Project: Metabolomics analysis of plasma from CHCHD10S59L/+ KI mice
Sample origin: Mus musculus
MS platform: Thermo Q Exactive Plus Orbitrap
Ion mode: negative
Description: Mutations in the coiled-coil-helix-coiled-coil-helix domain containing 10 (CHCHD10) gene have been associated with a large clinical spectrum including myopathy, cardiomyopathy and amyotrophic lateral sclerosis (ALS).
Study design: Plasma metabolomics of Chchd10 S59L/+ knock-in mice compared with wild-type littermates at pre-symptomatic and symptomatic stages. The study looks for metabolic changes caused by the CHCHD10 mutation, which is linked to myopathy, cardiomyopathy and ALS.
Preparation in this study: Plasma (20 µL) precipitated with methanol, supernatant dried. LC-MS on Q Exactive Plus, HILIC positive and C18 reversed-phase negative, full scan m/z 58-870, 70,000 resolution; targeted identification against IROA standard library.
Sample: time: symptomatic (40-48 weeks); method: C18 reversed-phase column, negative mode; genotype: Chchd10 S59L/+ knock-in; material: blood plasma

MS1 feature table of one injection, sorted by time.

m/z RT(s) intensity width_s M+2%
157.061 65 2.3e5 8 -
72.992 65 3.8e5 5 -
189.087 65 2.6e5 3 -
463.098 65 2.3e5 3 -
426.986 65 6.7e5 4 -
521.103 65 3.5e5 5 -
178.843 65 3.2e5 5 -
151.873 65 2.3e5 3 -
131.034 65 1.8e5 6 -
607.162 66 5.5e5 6 -
132.029 66 3.5e5 10 -
341.002 66 2.8e5 6 -
674.041 66 5.7e5 7 -
703.135 66 2.3e5 4 -
656.072 66 2.3e5 1 -
229.083 66 2.0e5 2 -
75.007 66 6.9e5 4 -
99.007 66 3.6e5 4 -
146.045 66 3.5e5 6 -
86.023 66 2.4e5 4 -
111.019 66 1.7e5 4 -
88.039 67 5.7e5 4 -
443.921 67 6.0e5 7 -
184.072 67 2.3e5 3 -
226.976 67 3.3e5 4 -
131.045 67 3.0e5 3 -
101.023 67 3.0e5 6 -
642.093 67 2.0e5 5 -
646.088 67 1.9e5 2 -
231.045 67 8.2e5 5 -
230.052 67 3.1e5 2 -
124.990 68 1.2e6 12 -
373.010 68 3.3e5 3 -
262.077 68 2.5e5 4 -
145.097 68 2.5e5 8 -
114.054 68 1.8e5 2 -
67.274 68 1.8e5 8 -
291.215 68 1.1e6 5 -
184.985 68 8.6e5 10 -
393.013 68 8.5e5 8 -
